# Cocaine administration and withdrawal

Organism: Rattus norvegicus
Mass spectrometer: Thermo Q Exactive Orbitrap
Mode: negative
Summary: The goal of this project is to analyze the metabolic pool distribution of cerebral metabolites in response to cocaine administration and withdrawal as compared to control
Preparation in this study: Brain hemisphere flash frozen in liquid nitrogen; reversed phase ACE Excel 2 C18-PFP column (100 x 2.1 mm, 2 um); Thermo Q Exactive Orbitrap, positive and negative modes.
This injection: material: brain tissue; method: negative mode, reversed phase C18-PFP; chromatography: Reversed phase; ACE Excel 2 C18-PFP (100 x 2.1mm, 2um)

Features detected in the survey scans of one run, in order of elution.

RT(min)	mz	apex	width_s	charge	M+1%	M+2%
1.09	631.1	1.2e4	2	-	-	-
1.09	262.2	7.7e3	2	-	-	-
1.09	259.2	6.6e3	2	-	-	-
1.10	976.0	2.9e4	2	1	41	-
1.10	501.2	1.4e4	2	1	30	-
1.10	975.6	6.3e3	4	-	-	-
1.11	217.1	5.7e3	3	1	22	-
1.11	405.2	5.6e3	2	1	23	25
1.11	245.1	5.5e3	3	-	-	-
1.12	767.0	1.1e4	5	1	37	13
1.12	145.0	8.8e3	2	-	-	-
1.12	253.1	3.5e4	2	-	-	-
1.12	121.0	2.1e4	3	-	-	-
1.12	507.1	8.1e3	1	1	26	8
1.13	271.0	1.0e4	2	-	-	-
1.14	165.0	3.2e4	3	1	13	-
1.14	242.1	1.4e4	2	1	15	-
1.15	183.0	4.0e4	3	-	-	-
1.15	254.1	1.6e4	2	-	-	-
1.15	414.2	5.5e3	3	-	-	-
1.16	849.0	6.8e3	5	1	39	-
1.18	309.1	1.1e4	2	1	18	-
1.19	996.0	1.1e4	2	1	55	20
1.19	358.2	7.9e3	3	-	-	-
1.19	190.0	5.8e3	2	-	-	-
1.19	346.1	3.3e4	2	1	14	5
1.19	355.1	1.6e4	2	1	29	-
1.19	632.1	1.3e4	2	1	26	8
1.19	168.1	1.0e4	2	-	-	-
1.20	286.1	9.7e3	2	-	-	-
1.21	413.2	2.0e4	2	-	-	-
1.21	233.1	1.4e4	2	1	8	27
1.21	322.1	5.7e3	2	1	30	-
1.23	577.3	1.8e4	2	1	25	-
1.23	553.0	1.0e4	4	1	30	22
1.23	542.1	7.4e3	5	1	34	-
1.23	187.1	5.4e3	3	-	-	-
1.24	962.9	2.4e4	2	1	38	23
1.24	248.1	1.6e4	2	-	-	-
1.24	359.2	1.6e4	4	-	-	-
1.24	114.0	5.8e3	2	-	-	-
1.24	339.0	5.5e3	2	1	35	-
1.25	216.1	1.9e4	2	1	15	23
1.25	564.2	1.2e4	3	1	43	-
1.25	203.2	1.1e4	2	-	-	-
1.25	536.0	7.9e3	5	1	48	-
1.25	215.2	5.8e3	3	-	-	-
1.25	401.3	5.6e3	3	1	30	-
1.25	222.1	5.5e3	2	-	-	-
1.26	316.0	2.2e4	3	1	19	-
1.26	758.1	1.7e4	3	1	46	12
1.26	925.2	1.5e4	12	-	-	-
1.26	167.1	1.3e4	3	-	-	-
1.26	735.1	9.9e3	2	1	26	-
1.26	230.2	7.9e3	2	-	-	-
1.26	539.0	7.2e3	3	1	31	-
1.26	148.1	7.1e3	3	-	-	-
1.26	251.2	6.1e3	3	1	23	-
1.26	192.1	5.9e3	6	-	-	-
1.27	287.1	2.0e4	3	1	20	6
1.27	329.1	1.8e4	3	1	27	9
1.27	675.2	1.5e4	2	1	37	-
1.27	747.1	1.4e4	3	1	51	-
1.27	383.2	1.2e4	3	1	32	16
1.27	154.0	9.7e3	2	-	-	-
1.27	467.8	9.2e3	2	-	-	-
1.27	377.0	8.8e3	2	1	25	-
1.27	566.3	7.5e3	2	1	42	-
1.27	399.1	7.2e3	3	1	34	-
1.27	278.1	6.3e3	4	-	-	-
1.27	244.2	6.0e3	4	-	-	-
1.27	242.1	2.2e4	3	-	-	-
1.27	196.1	1.2e4	4	-	-	-
1.27	405.2	7.6e3	4	1	32	-
1.27	256.2	7.6e3	2	-	-	-
1.28	358.2	2.7e4	4	-	-	-
1.28	413.2	1.8e4	2	1	20	28
1.28	277.1	1.3e4	6	-	-	-
1.28	404.0	7.5e3	3	-	-	-
1.29	191.1	7.9e3	3	-	-	-
1.29	544.1	7.6e3	2	1	36	-
1.30	434.3	5.8e3	6	-	-	-
1.30	494.8	2.1e4	4	1	21	-
1.30	162.1	1.6e4	3	-	-	-
1.30	929.0	1.1e4	4	-	-	-
1.31	236.1	2.5e4	2	1	16	-
1.32	466.0	2.2e4	2	1	21	11
1.33	461.2	2.1e4	2	1	18	-
1.33	230.1	9.1e3	2	1	20	-
1.33	210.1	8.0e3	2	-	-	-
1.34	243.1	3.1e4	2	-	-	-
1.35	413.2	6.3e3	2	-	-	-
1.36	215.1	1.2e4	2	-	-	-
1.36	504.3	7.0e3	2	-	-	-
1.36	280.1	5.9e3	2	-	-	-
1.37	398.2	1.7e4	3	-	-	-
1.37	582.3	1.3e4	2	1	35	-
1.37	499.3	9.5e3	2	-	-	-
1.37	275.2	8.0e3	3	-	-	-
1.37	137.0	7.4e3	2	-	-	-
